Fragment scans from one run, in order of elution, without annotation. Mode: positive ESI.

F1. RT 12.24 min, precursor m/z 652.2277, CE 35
187.779;17
209.095;17
210.875;19
216.985;18
216.995;18
222.801;18
222.899;17
229.010;35
229.060;19
276.264;46
325.114;100
327.886;19
359.869;17
400.254;19
400.451;19
404.778;17
404.950;16
428.329;16
470.574;18
470.729;26
480.683;17
520.850;19
521.368;23
526.054;19
526.301;19
581.169;27
588.975;37
632.224;23

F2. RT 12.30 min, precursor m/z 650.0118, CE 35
216.778;58
269.268;41
269.313;60
376.179;61
381.069;54
384.784;44
386.960;48
387.020;44
387.059;64
411.865;92
436.439;44
436.471;41
447.866;100
453.743;47
453.856;50
457.338;53
510.746;81
510.866;56
526.061;44
527.718;43
527.985;79
559.467;61
559.760;50
559.924;47
613.709;44
632.312;49

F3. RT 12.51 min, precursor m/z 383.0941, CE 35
95.910;14
95.912;14
104.870;16
110.136;14
110.141;17
110.145;16
144.956;14
144.961;15
176.920;20
190.921;14
221.042;65
221.062;15
240.809;17
278.300;16
278.314;14
284.804;19
306.958;36
318.923;18
325.112;100
365.155;20

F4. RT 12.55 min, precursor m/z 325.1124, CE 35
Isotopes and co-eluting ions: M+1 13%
268.114;2
268.144;100
269.148;63
269.188;2
315.735;3

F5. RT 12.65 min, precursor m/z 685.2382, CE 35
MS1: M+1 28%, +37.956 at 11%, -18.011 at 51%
201.132;53
201.143;37
201.156;35
296.068;43
334.868;100
381.057;91
411.874;38
412.020;37
416.458;33
416.723;52
421.122;50
429.699;34
429.777;56
435.681;34
442.010;46
480.547;50
482.315;40
482.544;40
482.663;42
526.057;44
581.247;34
582.142;38
606.599;78
649.321;56
649.765;34
650.316;39

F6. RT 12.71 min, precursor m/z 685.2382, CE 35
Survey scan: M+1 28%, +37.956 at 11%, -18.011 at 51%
201.141;37
201.147;40
235.940;32
254.776;56
254.826;37
263.859;42
263.886;39
267.015;33
269.748;37
269.839;52
322.777;43
334.870;100
348.996;52
381.044;70
381.069;65
424.939;29
425.019;63
442.110;31
442.163;32
563.298;61
563.530;35
613.288;42
646.147;39

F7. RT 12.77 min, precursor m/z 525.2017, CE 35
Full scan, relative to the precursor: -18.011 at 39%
207.820;45
225.137;46
225.155;44
232.897;57
232.929;55
232.948;67
251.129;68
251.147;83
263.175;50
315.723;56
315.735;59
351.016;54
359.802;44
444.471;72
450.116;51
457.122;70
480.378;62
480.438;90
480.698;81
487.483;47
487.514;57
497.213;62
497.368;44
499.575;77
499.707;72
500.023;64
502.280;70
502.311;100

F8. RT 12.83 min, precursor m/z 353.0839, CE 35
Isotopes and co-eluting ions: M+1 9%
99.095;31
99.103;37
118.020;30
131.001;24
131.009;27
131.018;24
131.897;24
154.890;23
154.896;32
156.059;31
217.853;30
217.870;24
271.817;23
271.867;44
276.168;34
276.260;32
334.858;100

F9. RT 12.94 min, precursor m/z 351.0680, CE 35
94.974;89
101.975;64
132.047;100
139.982;75
140.090;57
163.799;67
206.990;87
227.203;59
227.209;58
241.111;54
241.958;79
316.781;83

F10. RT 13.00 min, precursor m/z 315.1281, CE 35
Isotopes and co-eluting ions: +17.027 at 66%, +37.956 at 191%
133.853;25
143.976;24
143.987;23
143.997;24
150.165;30
183.087;100
187.039;33
187.085;28
253.212;31
253.263;29
257.977;49
263.049;32
263.119;33
263.129;30

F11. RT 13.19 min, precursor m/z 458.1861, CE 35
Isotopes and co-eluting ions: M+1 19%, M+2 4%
122.024;38
141.013;29
158.990;27
158.996;28
160.814;32
177.042;33
177.095;28
179.784;25
179.797;32
181.832;28
203.215;41
207.094;35
207.151;33
275.831;49
280.216;52
290.804;63
315.726;100
334.771;29
380.305;32
401.285;71
402.380;27
402.479;31
403.451;38
429.368;69
448.984;40

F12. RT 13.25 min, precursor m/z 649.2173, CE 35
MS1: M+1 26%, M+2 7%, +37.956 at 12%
183.893;35
192.867;30
221.148;25
227.031;26
227.046;25
290.767;42
299.227;39
312.707;28
312.734;31
316.723;27
364.965;37
365.015;31
381.041;81
480.442;100
502.270;43
502.545;41
524.385;28
531.897;29
532.026;26
578.326;27
592.561;45

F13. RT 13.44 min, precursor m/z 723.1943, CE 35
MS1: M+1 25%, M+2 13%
210.777;34
210.798;29
265.092;30
290.242;64
384.230;35
384.391;28
384.453;36
394.661;79
394.759;29
502.298;100
581.439;49
581.526;38
581.754;43
581.859;34
613.983;38
708.554;36

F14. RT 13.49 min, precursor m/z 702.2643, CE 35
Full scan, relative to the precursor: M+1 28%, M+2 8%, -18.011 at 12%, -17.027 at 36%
184.086;28
212.272;31
276.265;32
307.711;22
315.733;69
334.867;47
381.053;100
409.281;30
438.337;24
485.873;25
526.171;24
526.241;51
581.766;32
583.629;40
583.752;23
655.501;37
661.570;25
690.737;28

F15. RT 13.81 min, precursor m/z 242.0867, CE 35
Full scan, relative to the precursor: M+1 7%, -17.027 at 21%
60.985;58
60.989;60
66.016;64
70.925;44
83.926;66
86.035;45
94.043;100
95.021;49
95.028;54
95.034;75
100.982;73
100.985;96
101.100;47
101.117;73
101.120;51
105.012;46
106.036;79
115.017;49
115.021;76
130.129;49
130.131;52
145.918;50
156.120;89
182.084;63
182.094;53
209.792;60
209.801;55
209.812;61

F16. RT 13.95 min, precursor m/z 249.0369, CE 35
57.976;45
72.100;48
72.101;49
72.925;41
72.930;72
86.032;50
86.038;59
90.993;97
95.000;47
107.074;63
109.918;66
109.922;62
111.081;43
111.085;77
111.089;40
111.103;39
112.959;56
131.839;46
131.855;64
153.857;44
198.121;46
198.160;45
198.186;46
211.026;52
230.209;100
231.050;40
231.098;83

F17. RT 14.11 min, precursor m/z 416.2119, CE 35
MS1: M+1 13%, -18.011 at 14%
104.865;40
104.875;40
104.880;51
105.952;53
112.914;39
116.960;36
118.075;42
161.962;37
172.145;36
173.907;30
175.095;37
202.769;50
233.180;66
274.326;36
294.201;33
334.861;100
385.966;55
386.186;42
403.710;42
403.968;37
404.074;71
408.725;37
408.778;29

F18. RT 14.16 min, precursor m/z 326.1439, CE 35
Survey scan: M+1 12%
76.994;3
77.020;3
78.883;5
128.873;3
141.889;3
146.176;3
149.851;4
149.856;3
167.031;4
182.182;3
190.924;4
198.923;3
198.962;3
199.039;3
199.054;5
208.131;3
241.889;3
268.107;5
268.145;28
269.148;100
270.151;20
286.084;3
288.135;3

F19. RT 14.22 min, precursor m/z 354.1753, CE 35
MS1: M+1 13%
90.064;42
99.086;49
99.094;37
101.860;53
107.948;48
107.953;56
115.859;42
115.864;51
115.872;47
160.029;40
192.125;100
197.205;42
205.944;44
205.973;41
206.021;44
269.226;56
269.255;42
334.864;84
334.953;50
350.141;39

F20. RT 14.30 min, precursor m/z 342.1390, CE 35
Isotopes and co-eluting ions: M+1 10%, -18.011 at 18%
82.009;20
83.988;20
114.881;27
114.898;25
123.157;23
167.070;20
167.089;30
201.907;24
201.914;21
201.960;24
224.241;31
245.113;100
251.143;31
251.178;29
270.847;45
278.169;21
278.203;27
290.896;20
320.067;20
320.122;28

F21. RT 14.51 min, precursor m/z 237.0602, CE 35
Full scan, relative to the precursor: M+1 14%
68.073;4
71.928;3
83.866;3
91.919;2
91.930;3
105.939;3
128.064;3
128.077;3
151.063;10
166.086;100
167.090;6
167.103;3
167.143;3
180.110;10
182.087;3
182.140;3
187.992;5
191.070;8
191.081;12

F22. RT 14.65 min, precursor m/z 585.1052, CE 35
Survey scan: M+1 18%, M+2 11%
158.833;9
158.848;9
158.866;11
186.226;10
187.040;20
193.078;16
193.103;11
193.113;10
228.173;10
228.185;10
304.317;10
326.229;13
326.259;16
326.322;10
326.405;10
381.035;13
381.080;100
407.715;16
441.989;10
444.426;12
453.332;16
471.570;9
478.420;13
502.124;11
502.137;11
502.287;30

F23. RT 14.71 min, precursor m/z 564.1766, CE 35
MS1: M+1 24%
199.088;33
199.091;33
219.796;36
261.111;47
325.010;41
325.157;33
325.180;34
334.858;95
337.335;39
337.390;49
381.043;100
381.072;43
381.810;79
382.374;41
400.199;34
400.238;38
409.000;38
409.030;38
409.203;39
436.531;51
464.978;40
465.285;35
465.316;50
467.424;71
479.178;35
502.274;88
526.004;61
528.106;45

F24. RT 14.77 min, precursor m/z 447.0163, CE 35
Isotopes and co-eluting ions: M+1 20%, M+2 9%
120.875;36
144.153;40
150.902;42
154.143;40
178.936;30
187.086;27
187.101;55
224.987;27
228.830;42
228.844;29
279.133;37
334.813;42
381.029;100
404.314;36
425.266;38

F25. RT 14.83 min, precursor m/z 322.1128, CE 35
88.018;7
96.895;5
96.901;5
99.864;10
104.027;8
144.090;10
147.128;5
167.806;5
180.205;5
180.224;5
202.002;4
208.829;5
232.039;6
232.064;21
243.265;7
275.316;4
277.972;100
278.008;9
285.999;5
304.978;6

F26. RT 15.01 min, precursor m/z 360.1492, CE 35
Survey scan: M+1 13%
150.161;99
155.113;69
159.135;100
221.014;66
332.088;89
332.103;71
355.886;66

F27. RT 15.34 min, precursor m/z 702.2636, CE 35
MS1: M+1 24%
262.253;100
267.097;58
267.178;52
380.772;68
380.807;54
380.883;51
381.031;97
381.062;75
456.236;50
480.367;50
480.470;99
480.508;45
502.176;88
502.280;50
518.454;60
552.575;47
581.211;44
588.414;45
588.527;50

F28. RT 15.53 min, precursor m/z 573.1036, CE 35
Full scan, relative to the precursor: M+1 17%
161.202;30
163.114;33
163.123;22
165.791;28
212.144;26
239.996;29
240.042;23
315.723;54
334.844;26
334.861;34
377.201;23
381.043;100
409.265;55
414.825;27
453.114;59
460.337;26
460.420;41
460.509;28
533.739;31
533.926;27
563.116;25
569.672;29
569.812;29

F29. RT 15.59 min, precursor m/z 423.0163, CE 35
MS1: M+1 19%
119.956;35
135.155;35
136.891;31
136.895;32
209.799;53
218.825;37
240.222;38
240.234;46
242.796;30
248.083;49
248.128;27
255.783;33
259.300;61
300.844;61
317.017;87
331.961;38
334.755;28
334.870;79
358.084;33
361.717;42
372.296;28
372.338;27
372.422;37
373.975;29
374.109;29
374.162;54
381.059;100

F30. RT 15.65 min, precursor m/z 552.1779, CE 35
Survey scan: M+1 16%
178.944;32
190.149;35
240.850;37
257.713;75
334.865;100
356.418;28
381.050;92
382.324;32
409.025;28
525.990;30
526.398;48
546.304;29

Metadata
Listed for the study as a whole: Petroselinum crispum, blank sample
Acquired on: LTQ-FT (Thermo Fisher Scientific)
Sample: organism: Petroselinum crispum; cultivar: Paramount; treatment: greenhouse grown; tissue: shoot
Study: LC-MS analysis of parsley
Accession: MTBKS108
